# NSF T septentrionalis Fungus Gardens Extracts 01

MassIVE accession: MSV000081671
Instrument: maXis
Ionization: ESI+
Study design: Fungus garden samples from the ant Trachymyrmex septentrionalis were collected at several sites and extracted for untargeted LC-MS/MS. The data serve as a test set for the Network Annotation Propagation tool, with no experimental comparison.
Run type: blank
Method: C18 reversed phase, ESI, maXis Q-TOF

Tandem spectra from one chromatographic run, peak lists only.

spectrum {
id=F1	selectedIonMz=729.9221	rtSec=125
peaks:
253.117:12%
297.258:11%
335.976:12%
351.923:12%
400.015:11%
400.921:13%
414.026:11%
436.906:11%
448.895:10%
495.859:11%
526.815:12%
532.831:11%
533.677:15%
596.897:12%
653.237:12%
661.147:13%
727.975:11%
729.928:100%
}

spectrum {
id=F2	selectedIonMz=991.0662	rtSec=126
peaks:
284.226:4%
303.735:4%
533.499:7%
555.790:7%
614.792:7%
628.775:4%
634.722:5%
640.731:5%
678.702:6%
685.888:3%
733.886:3%
764.130:5%
789.979:9%
792.862:6%
922.012:100%
923.015:28%
927.015:4%
969.018:4%
}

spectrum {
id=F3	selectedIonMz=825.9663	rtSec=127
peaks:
248.971:1%
302.160:2%
317.175:1%
333.943:1%
457.967:1%
565.312:1%
585.852:1%
604.957:1%
610.915:1%
648.871:1%
677.978:2%
691.469:2%
693.926:2%
783.913:4%
822.029:4%
823.005:3%
824.044:1%
825.966:100%
}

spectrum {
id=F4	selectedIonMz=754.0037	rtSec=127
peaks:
711.958:100%
712.957:17%
713.957:33%
}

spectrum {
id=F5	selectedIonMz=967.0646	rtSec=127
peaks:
268.073:10%
402.849:11%
434.918:8%
441.852:7%
459.012:9%
512.001:11%
603.899:9%
618.988:9%
637.836:7%
648.780:8%
666.843:8%
722.672:8%
802.968:9%
829.995:8%
846.533:9%
922.018:100%
923.001:28%
924.030:12%
}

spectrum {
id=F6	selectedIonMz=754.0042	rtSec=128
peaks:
579.935:6%
711.955:100%
712.969:15%
713.960:29%
714.961:5%
}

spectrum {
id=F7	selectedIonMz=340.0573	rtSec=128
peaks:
185.134:4%
194.000:5%
197.043:4%
197.957:5%
211.135:5%
222.998:6%
226.043:5%
286.047:3%
326.019:11%
340.060:100%
}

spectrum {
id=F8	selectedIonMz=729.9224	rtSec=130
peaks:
276.910:9%
289.101:10%
297.965:15%
300.766:10%
304.769:12%
386.106:16%
405.108:10%
415.033:12%
415.213:17%
416.033:11%
461.019:11%
517.872:10%
552.100:11%
599.629:10%
599.951:9%
615.890:10%
627.757:13%
729.926:100%
}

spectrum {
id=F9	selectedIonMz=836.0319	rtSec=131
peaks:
261.071:7%
387.974:6%
481.054:5%
528.702:7%
550.839:7%
569.840:5%
604.890:9%
630.814:6%
634.007:6%
650.930:7%
655.972:6%
675.980:7%
741.116:8%
807.997:100%
808.077:11%
809.002:11%
809.982:8%
836.032:61%
}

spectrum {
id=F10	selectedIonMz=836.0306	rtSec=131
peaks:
239.128:6%
268.109:6%
366.000:5%
403.948:6%
460.787:6%
496.886:6%
514.862:8%
537.748:7%
557.707:8%
648.429:9%
675.995:9%
698.687:6%
724.779:6%
762.193:6%
808.003:85%
809.002:7%
810.021:7%
836.030:100%
}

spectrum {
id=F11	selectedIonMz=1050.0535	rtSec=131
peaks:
317.175:8%
339.414:12%
642.227:6%
707.732:7%
788.970:7%
790.989:7%
795.002:8%
811.977:6%
818.745:12%
904.993:8%
922.009:100%
923.007:13%
924.021:11%
943.995:6%
953.996:6%
972.695:7%
1018.024:6%
1048.026:6%
}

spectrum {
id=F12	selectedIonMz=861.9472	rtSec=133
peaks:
251.128:6%
338.012:8%
350.002:7%
438.823:5%
457.721:3%
464.771:5%
471.030:6%
484.901:5%
490.097:5%
501.937:4%
503.057:4%
538.845:7%
587.954:5%
597.866:5%
629.943:5%
691.099:6%
727.761:3%
861.951:100%
}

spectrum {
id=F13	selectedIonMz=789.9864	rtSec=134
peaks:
341.916:4%
367.271:5%
390.949:4%
457.897:5%
511.884:4%
516.484:7%
526.047:4%
527.174:5%
538.629:4%
538.874:4%
594.966:6%
615.913:11%
691.931:4%
733.129:4%
747.937:100%
748.934:11%
749.933:17%
769.646:6%
}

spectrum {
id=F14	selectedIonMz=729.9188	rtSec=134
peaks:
262.943:16%
289.166:17%
347.002:12%
357.967:15%
376.946:10%
390.959:10%
413.134:18%
420.946:15%
425.038:10%
434.791:10%
483.030:14%
528.172:13%
568.986:16%
583.953:17%
585.009:12%
589.209:11%
691.252:15%
729.927:100%
}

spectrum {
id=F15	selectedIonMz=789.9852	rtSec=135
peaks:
365.993:10%
370.941:10%
482.950:8%
490.679:9%
532.689:8%
559.931:10%
563.103:8%
579.875:9%
586.498:16%
609.205:11%
640.105:12%
663.583:9%
747.941:100%
748.142:17%
748.943:37%
749.932:26%
750.965:14%
756.820:9%
}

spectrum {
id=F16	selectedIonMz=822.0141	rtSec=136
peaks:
202.973:11%
325.239:13%
338.853:10%
415.037:8%
509.230:7%
517.938:8%
564.566:12%
594.872:8%
602.319:7%
616.095:9%
619.267:7%
678.783:9%
724.874:10%
747.014:7%
748.000:8%
783.946:33%
815.638:9%
822.020:100%
}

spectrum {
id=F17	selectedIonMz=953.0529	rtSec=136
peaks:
498.949:7%
584.709:6%
608.764:6%
622.646:6%
628.970:5%
661.216:5%
662.109:5%
672.815:7%
713.950:6%
717.267:5%
768.578:9%
799.137:5%
806.901:8%
915.971:6%
922.003:100%
922.997:11%
923.034:13%
940.680:5%
}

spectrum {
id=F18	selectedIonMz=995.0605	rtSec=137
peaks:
446.842:3%
498.482:4%
922.013:100%
923.012:22%
}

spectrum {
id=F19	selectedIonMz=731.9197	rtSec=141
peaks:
198.066:8%
355.865:9%
413.273:8%
499.280:8%
504.020:9%
504.987:11%
530.093:9%
537.168:8%
546.109:9%
549.910:13%
577.975:13%
579.129:9%
581.013:8%
592.054:10%
597.904:15%
632.826:8%
729.926:96%
731.920:100%
}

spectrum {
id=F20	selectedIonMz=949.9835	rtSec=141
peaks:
177.049:11%
218.111:7%
282.917:7%
546.859:7%
582.630:8%
675.031:9%
701.199:8%
711.233:7%
735.701:7%
749.746:7%
790.032:7%
809.048:8%
921.100:7%
922.016:100%
923.005:8%
940.958:7%
941.495:9%
942.021:11%
}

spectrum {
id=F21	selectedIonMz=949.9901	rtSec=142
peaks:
209.115:7%
249.154:9%
498.487:13%
522.182:10%
605.923:7%
613.020:9%
642.565:12%
689.792:9%
714.867:7%
779.832:10%
808.004:11%
860.097:7%
894.058:8%
922.006:100%
923.008:11%
941.010:9%
944.993:11%
945.981:15%
}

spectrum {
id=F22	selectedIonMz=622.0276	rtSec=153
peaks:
184.075:5%
241.075:5%
277.085:5%
330.813:4%
351.963:5%
381.003:5%
395.691:5%
413.291:4%
415.975:5%
455.996:5%
467.165:5%
473.836:5%
477.993:9%
478.829:5%
497.291:6%
540.009:13%
558.026:11%
622.026:100%
}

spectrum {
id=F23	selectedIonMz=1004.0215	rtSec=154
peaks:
283.833:28%
451.225:21%
557.975:24%
588.505:22%
713.802:23%
716.099:24%
723.779:24%
770.137:28%
771.693:23%
780.046:22%
829.958:34%
865.696:23%
901.050:29%
922.017:71%
943.988:100%
945.004:55%
945.966:39%
946.012:37%
}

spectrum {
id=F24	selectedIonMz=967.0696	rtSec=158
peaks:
320.892:9%
412.981:9%
480.484:8%
510.654:15%
592.878:8%
623.826:8%
633.896:9%
662.886:8%
684.578:8%
697.824:9%
714.758:8%
731.534:9%
743.804:10%
776.784:10%
887.130:9%
921.777:9%
922.009:100%
923.007:51%
}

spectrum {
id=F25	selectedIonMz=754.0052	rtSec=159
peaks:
384.856:3%
579.935:8%
708.015:4%
711.957:100%
712.045:5%
712.956:16%
713.954:45%
714.978:3%
}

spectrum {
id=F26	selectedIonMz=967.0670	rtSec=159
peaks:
208.126:7%
237.146:7%
339.228:9%
344.893:10%
538.606:8%
605.208:8%
683.424:7%
706.774:10%
718.456:9%
871.186:8%
900.984:11%
922.008:100%
922.114:15%
922.953:10%
923.007:18%
924.075:7%
948.620:8%
951.579:7%
}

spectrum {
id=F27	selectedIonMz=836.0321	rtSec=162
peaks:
215.965:7%
234.996:10%
387.115:7%
517.127:10%
546.923:7%
559.489:9%
560.233:10%
611.272:8%
619.896:8%
638.892:7%
656.990:9%
693.970:8%
695.987:7%
807.006:8%
807.993:57%
809.004:23%
809.997:8%
836.035:100%
}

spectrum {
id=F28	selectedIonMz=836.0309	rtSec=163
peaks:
524.704:10%
525.108:7%
554.316:12%
572.849:15%
593.127:7%
612.268:10%
623.975:6%
624.932:8%
652.858:10%
675.849:6%
675.982:15%
688.462:7%
725.032:12%
742.853:7%
808.012:100%
808.987:20%
809.029:13%
836.027:71%
}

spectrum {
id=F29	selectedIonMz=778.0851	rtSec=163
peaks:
336.167:10%
379.013:7%
394.942:5%
449.984:6%
455.309:5%
512.930:5%
558.788:5%
584.812:5%
642.962:5%
647.232:5%
665.187:5%
675.981:5%
693.988:100%
695.007:20%
695.993:14%
699.991:8%
733.929:12%
749.974:6%
}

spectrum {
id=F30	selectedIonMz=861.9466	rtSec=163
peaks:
181.086:13%
404.969:7%
408.983:7%
493.918:9%
507.082:6%
534.015:10%
546.911:7%
552.776:8%
563.321:11%
576.839:9%
577.846:9%
629.252:11%
631.029:8%
662.819:11%
683.827:6%
706.006:9%
729.913:14%
861.950:100%
}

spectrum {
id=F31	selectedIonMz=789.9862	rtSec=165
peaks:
313.170:10%
371.148:11%
458.757:10%
458.927:11%
464.095:10%
467.970:8%
476.318:9%
483.803:9%
515.217:10%
520.869:13%
557.778:8%
611.836:8%
623.016:8%
657.888:8%
747.940:100%
748.957:20%
749.956:28%
775.324:8%
}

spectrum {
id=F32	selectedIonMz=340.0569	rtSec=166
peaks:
208.029:15%
211.137:8%
225.045:12%
235.129:14%
240.224:7%
246.100:3%
287.011:6%
326.032:9%
340.060:100%
}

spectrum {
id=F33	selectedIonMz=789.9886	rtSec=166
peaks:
185.044:12%
334.931:12%
365.023:12%
389.918:13%
406.045:14%
470.948:9%
522.927:10%
532.879:14%
555.184:10%
602.807:9%
633.016:9%
633.846:11%
654.740:10%
729.971:10%
747.936:100%
749.187:10%
749.938:41%
750.932:11%
}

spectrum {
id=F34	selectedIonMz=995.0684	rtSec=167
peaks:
383.827:6%
458.871:5%
534.016:5%
563.022:7%
564.913:5%
590.723:6%
624.876:5%
629.797:5%
639.994:4%
674.745:4%
725.834:5%
726.281:6%
740.875:9%
782.882:4%
832.755:5%
851.795:4%
922.015:100%
923.029:18%
}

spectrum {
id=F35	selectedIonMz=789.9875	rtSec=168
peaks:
224.158:6%
300.918:9%
310.998:6%
321.944:7%
359.238:7%
369.822:7%
437.282:6%
526.912:7%
577.905:9%
581.925:7%
584.761:6%
590.921:9%
633.975:8%
705.852:6%
747.840:6%
747.941:100%
748.947:17%
749.935:47%
}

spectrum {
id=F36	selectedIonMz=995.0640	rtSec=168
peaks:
234.969:5%
461.129:12%
530.080:5%
621.966:5%
655.037:6%
664.972:5%
668.069:5%
684.910:5%
711.837:6%
765.800:5%
786.732:5%
825.653:6%
900.608:6%
922.007:100%
923.032:32%
924.087:5%
925.044:6%
934.294:6%
}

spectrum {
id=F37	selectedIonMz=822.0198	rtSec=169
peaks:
296.919:9%
438.957:7%
480.239:11%
489.098:8%
537.247:7%
549.881:8%
550.839:8%
573.004:7%
577.783:7%
578.000:9%
579.951:7%
581.924:9%
638.212:7%
698.344:7%
765.133:7%
783.906:10%
816.648:6%
822.016:100%
}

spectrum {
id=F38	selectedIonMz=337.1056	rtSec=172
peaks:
197.048:46%
217.061:36%
225.046:46%
255.038:34%
256.270:100%
321.026:44%
321.085:61%
330.201:32%
}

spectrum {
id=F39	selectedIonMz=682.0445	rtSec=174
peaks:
264.932:13%
307.977:13%
337.048:9%
385.927:15%
411.910:10%
445.920:13%
452.833:8%
459.983:9%
471.096:9%
477.568:10%
530.938:9%
532.171:9%
558.894:13%
597.947:100%
598.947:19%
599.957:64%
618.500:8%
663.311:10%
}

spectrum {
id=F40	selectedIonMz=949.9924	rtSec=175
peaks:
487.687:11%
489.476:16%
575.774:14%
604.773:18%
636.044:12%
679.177:14%
688.824:10%
726.771:17%
821.997:10%
843.997:15%
847.647:12%
906.511:14%
922.020:100%
923.010:14%
940.719:11%
941.032:10%
946.007:24%
947.013:20%
}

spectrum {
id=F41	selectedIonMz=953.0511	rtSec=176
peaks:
178.045:6%
246.079:9%
480.476:7%
487.947:7%
487.996:6%
507.503:7%
609.771:6%
658.981:6%
672.619:7%
703.905:6%
829.972:6%
859.140:7%
901.994:12%
903.006:12%
922.002:100%
922.099:10%
922.891:7%
923.002:8%
}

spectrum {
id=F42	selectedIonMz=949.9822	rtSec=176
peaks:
406.760:12%
480.476:15%
622.775:12%
629.835:19%
630.072:13%
663.000:15%
666.073:11%
730.821:13%
753.618:14%
769.856:13%
775.121:12%
793.916:14%
835.686:12%
889.809:13%
921.993:100%
941.080:12%
944.986:29%
946.007:22%
}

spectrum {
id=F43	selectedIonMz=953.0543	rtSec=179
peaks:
234.996:9%
311.148:6%
348.021:6%
368.045:8%
489.491:14%
499.126:6%
552.924:7%
583.989:8%
619.786:10%
670.684:7%
671.608:7%
713.292:9%
786.779:9%
875.445:7%
880.190:6%
916.005:6%
922.009:100%
922.997:15%
}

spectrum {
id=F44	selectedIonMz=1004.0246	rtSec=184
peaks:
296.204:7%
311.141:6%
386.475:6%
433.475:8%
458.908:8%
462.877:7%
502.982:6%
554.827:7%
565.119:6%
647.980:6%
694.747:7%
781.342:6%
825.044:6%
831.012:9%
922.021:7%
943.992:100%
945.038:9%
946.007:6%
}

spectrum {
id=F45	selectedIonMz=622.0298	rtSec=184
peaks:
221.070:7%
231.041:5%
249.166:6%
254.945:5%
282.949:5%
312.098:7%
337.842:6%
378.895:5%
393.030:4%
400.910:7%
436.891:4%
442.924:5%
448.864:5%
460.986:5%
475.984:5%
539.996:11%
558.018:8%
622.030:100%
}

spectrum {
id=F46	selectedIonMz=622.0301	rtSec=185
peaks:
236.968:5%
239.094:5%
300.061:4%
313.920:4%
353.008:5%
373.964:5%
395.889:4%
404.488:7%
413.811:4%
426.052:6%
434.154:5%
477.984:10%
488.100:4%
522.329:4%
540.004:19%
558.016:8%
608.813:4%
622.027:100%
}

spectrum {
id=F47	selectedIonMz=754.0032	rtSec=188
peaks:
711.955:100%
712.959:15%
713.955:32%
}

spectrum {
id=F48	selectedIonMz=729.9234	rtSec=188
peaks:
326.948:12%
339.899:10%
359.076:11%
367.004:11%
450.025:15%
454.001:14%
470.119:9%
472.827:17%
484.933:13%
485.896:14%
490.436:13%
499.907:16%
506.376:13%
527.225:12%
556.107:13%
615.905:12%
701.945:16%
729.927:100%
}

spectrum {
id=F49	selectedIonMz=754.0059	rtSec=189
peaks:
579.938:5%
675.989:4%
711.958:100%
712.962:13%
713.952:25%
}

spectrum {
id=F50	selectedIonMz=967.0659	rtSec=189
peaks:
209.075:9%
302.862:9%
425.651:10%
445.294:8%
531.014:14%
563.896:9%
640.841:9%
660.132:9%
662.001:8%
668.669:8%
677.187:13%
681.791:9%
776.005:15%
836.419:9%
890.264:8%
922.009:100%
922.146:12%
923.023:28%
}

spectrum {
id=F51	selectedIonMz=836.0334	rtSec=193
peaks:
224.968:9%
367.309:7%
470.342:6%
545.820:8%
547.964:6%
574.952:6%
581.878:9%
582.023:10%
591.175:6%
631.029:6%
708.270:6%
727.840:6%
733.920:6%
808.005:100%
808.114:6%
809.002:10%
809.996:6%
836.038:65%
}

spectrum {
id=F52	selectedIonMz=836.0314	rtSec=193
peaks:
194.007:11%
406.962:9%
428.841:10%
467.042:10%
541.652:9%
551.002:10%
564.005:9%
564.825:13%
583.002:8%
588.899:8%
599.917:9%
622.728:10%
623.781:8%
650.990:14%
663.142:16%
808.002:99%
808.987:20%
836.040:100%
}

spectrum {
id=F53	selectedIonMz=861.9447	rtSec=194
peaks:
195.104:7%
261.012:10%
332.928:8%
346.990:8%
347.989:9%
396.075:10%
413.260:12%
514.234:9%
637.178:10%
642.754:13%
689.133:8%
714.143:8%
729.941:10%
759.062:8%
782.910:10%
832.809:10%
858.341:9%
861.954:100%
}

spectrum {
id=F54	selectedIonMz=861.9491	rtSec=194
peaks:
379.027:8%
447.063:7%
459.417:8%
524.968:7%
535.879:9%
538.996:7%
559.002:10%
594.969:8%
596.839:7%
625.055:8%
657.770:8%
676.985:8%
687.789:8%
718.975:7%
758.962:7%
771.980:8%
808.012:7%
861.946:100%
}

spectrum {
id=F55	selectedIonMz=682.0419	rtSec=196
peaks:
213.061:13%
324.991:18%
338.912:13%
422.828:12%
453.133:14%
472.091:16%
487.127:19%
523.173:12%
523.845:15%
556.942:12%
567.236:11%
573.134:13%
597.952:100%
598.947:18%
599.946:77%
603.645:12%
636.908:13%
641.142:15%
}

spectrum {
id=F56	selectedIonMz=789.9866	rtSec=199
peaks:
287.010:12%
294.005:11%
364.139:11%
463.915:12%
485.922:19%
533.194:14%
576.183:14%
589.742:14%
608.263:11%
620.969:14%
642.052:11%
712.267:14%
742.680:12%
744.780:11%
747.943:100%
748.933:19%
749.934:38%
750.924:12%
}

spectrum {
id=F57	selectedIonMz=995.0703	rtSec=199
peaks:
467.383:5%
467.993:5%
477.193:4%
528.879:4%
596.852:5%
638.713:4%
656.818:4%
659.565:5%
707.164:4%
758.073:5%
775.804:4%
777.070:4%
808.003:4%
820.627:4%
845.316:4%
922.007:100%
923.011:44%
924.031:5%
}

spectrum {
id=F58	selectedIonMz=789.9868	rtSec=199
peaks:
227.121:6%
251.140:8%
361.024:7%
429.893:7%
468.853:8%
477.249:6%
494.009:9%
505.094:11%
560.953:8%
609.018:7%
611.993:9%
615.930:8%
618.991:7%
641.470:7%
663.132:6%
747.940:100%
748.935:11%
749.933:42%
}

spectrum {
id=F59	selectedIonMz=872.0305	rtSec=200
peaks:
226.104:12%
364.900:10%
376.845:12%
413.135:10%
416.868:13%
494.886:14%
588.912:10%
592.888:13%
645.038:15%
708.883:15%
807.820:10%
813.426:11%
817.288:10%
829.904:10%
829.980:100%
831.007:14%
843.975:13%
872.022:27%
}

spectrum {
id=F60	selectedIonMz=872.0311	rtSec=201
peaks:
382.036:12%
444.831:11%
449.123:11%
463.108:12%
529.888:15%
553.040:12%
558.364:11%
558.713:11%
570.991:10%
604.105:10%
619.905:12%
633.171:13%
649.908:17%
766.189:10%
806.611:12%
825.934:12%
829.983:100%
830.990:28%
}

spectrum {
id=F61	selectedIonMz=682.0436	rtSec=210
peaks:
209.938:8%
222.075:11%
268.809:8%
331.125:8%
337.101:7%
349.939:8%
350.935:10%
392.754:8%
424.445:8%
457.113:8%
462.071:11%
462.177:7%
487.932:9%
490.457:10%
497.000:8%
585.306:8%
597.947:100%
599.942:25%
}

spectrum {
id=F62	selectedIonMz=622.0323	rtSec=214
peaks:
212.942:5%
300.211:6%
309.949:6%
310.948:5%
341.091:5%
351.965:5%
365.220:5%
393.962:5%
405.016:6%
408.838:5%
422.180:5%
437.188:6%
441.082:6%
540.010:20%
546.995:6%
558.020:12%
613.774:6%
622.029:100%
}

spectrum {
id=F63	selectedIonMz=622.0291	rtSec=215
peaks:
239.095:6%
248.919:6%
285.883:6%
289.957:8%
299.014:7%
311.942:11%
348.910:6%
349.984:6%
393.199:6%
393.971:9%
393.986:12%
418.896:9%
448.859:6%
472.297:7%
520.824:6%
540.009:24%
541.021:9%
622.033:100%
}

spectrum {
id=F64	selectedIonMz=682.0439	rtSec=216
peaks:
197.149:7%
248.947:7%
267.026:6%
285.916:7%
313.900:7%
374.689:6%
391.046:7%
392.847:6%
419.968:7%
465.916:12%
473.098:6%
474.918:12%
505.137:9%
545.108:8%
574.902:11%
597.953:100%
599.945:50%
665.237:7%
}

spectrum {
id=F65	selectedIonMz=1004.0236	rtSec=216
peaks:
204.058:20%
332.926:25%
531.060:17%
543.497:17%
602.886:13%
618.817:16%
668.748:21%
766.912:21%
839.426:19%
846.566:18%
872.736:16%
902.010:18%
922.009:17%
923.018:26%
930.487:15%
944.000:100%
945.006:21%
976.462:20%
}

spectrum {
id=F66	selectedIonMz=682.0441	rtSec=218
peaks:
180.076:7%
265.066:6%
272.122:9%
290.032:7%
333.906:9%
377.002:6%
395.464:9%
401.861:6%
408.951:7%
458.049:8%
483.996:7%
494.927:6%
503.775:6%
536.175:6%
550.975:8%
597.954:100%
598.976:11%
599.944:42%
}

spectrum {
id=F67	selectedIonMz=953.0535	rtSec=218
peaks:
185.134:10%
468.927:9%
474.131:14%
480.480:28%
497.874:17%
498.511:14%
499.007:8%
604.906:10%
664.746:9%
733.278:10%
742.959:10%
848.814:8%
901.965:11%
902.974:12%
921.716:9%
922.012:100%
923.020:28%
949.999:10%
}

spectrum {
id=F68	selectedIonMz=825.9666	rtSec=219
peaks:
227.202:1%
288.925:1%
294.147:2%
390.948:1%
392.850:2%
408.096:1%
420.994:1%
447.001:1%
471.941:1%
524.999:1%
553.906:1%
608.829:1%
630.188:1%
677.166:1%
693.945:2%
822.019:8%
823.026:4%
825.965:100%
}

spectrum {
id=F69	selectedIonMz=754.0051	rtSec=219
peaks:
420.811:4%
467.912:4%
515.965:4%
563.964:4%
579.941:6%
579.984:4%
711.961:100%
712.959:12%
713.957:19%
}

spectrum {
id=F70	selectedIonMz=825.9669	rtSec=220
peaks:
175.994:2%
231.063:2%
443.168:1%
467.920:2%
532.762:2%
543.037:2%
581.941:2%
608.919:1%
612.262:2%
693.963:2%
695.930:2%
783.924:3%
783.986:2%
785.931:2%
819.883:2%
822.015:5%
823.033:2%
825.966:100%
}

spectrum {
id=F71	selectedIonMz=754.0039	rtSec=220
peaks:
579.928:7%
581.935:4%
711.890:3%
711.955:100%
712.966:15%
713.960:28%
714.955:3%
}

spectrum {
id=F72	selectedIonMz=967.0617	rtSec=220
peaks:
193.054:11%
290.037:11%
315.016:16%
427.270:17%
516.936:18%
591.782:18%
607.933:16%
624.729:14%
636.224:10%
698.454:13%
711.118:9%
715.980:12%
766.711:10%
776.993:10%
815.042:15%
829.165:11%
922.007:100%
923.012:40%
}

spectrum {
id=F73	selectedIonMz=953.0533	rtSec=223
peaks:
275.122:13%
359.743:19%
424.480:18%
467.101:13%
496.793:14%
577.042:15%
607.268:13%
646.904:13%
658.989:17%
677.983:14%
736.972:15%
785.209:19%
808.346:14%
922.004:100%
922.074:19%
922.209:15%
923.002:36%
944.464:14%
}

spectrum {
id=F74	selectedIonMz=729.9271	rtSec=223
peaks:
317.206:14%
361.151:15%
366.109:18%
376.861:12%
404.945:22%
406.964:13%
419.147:12%
419.991:12%
420.026:20%
428.381:16%
430.874:18%
514.875:14%
550.566:22%
576.008:21%
594.900:13%
614.828:20%
647.270:12%
729.925:100%
}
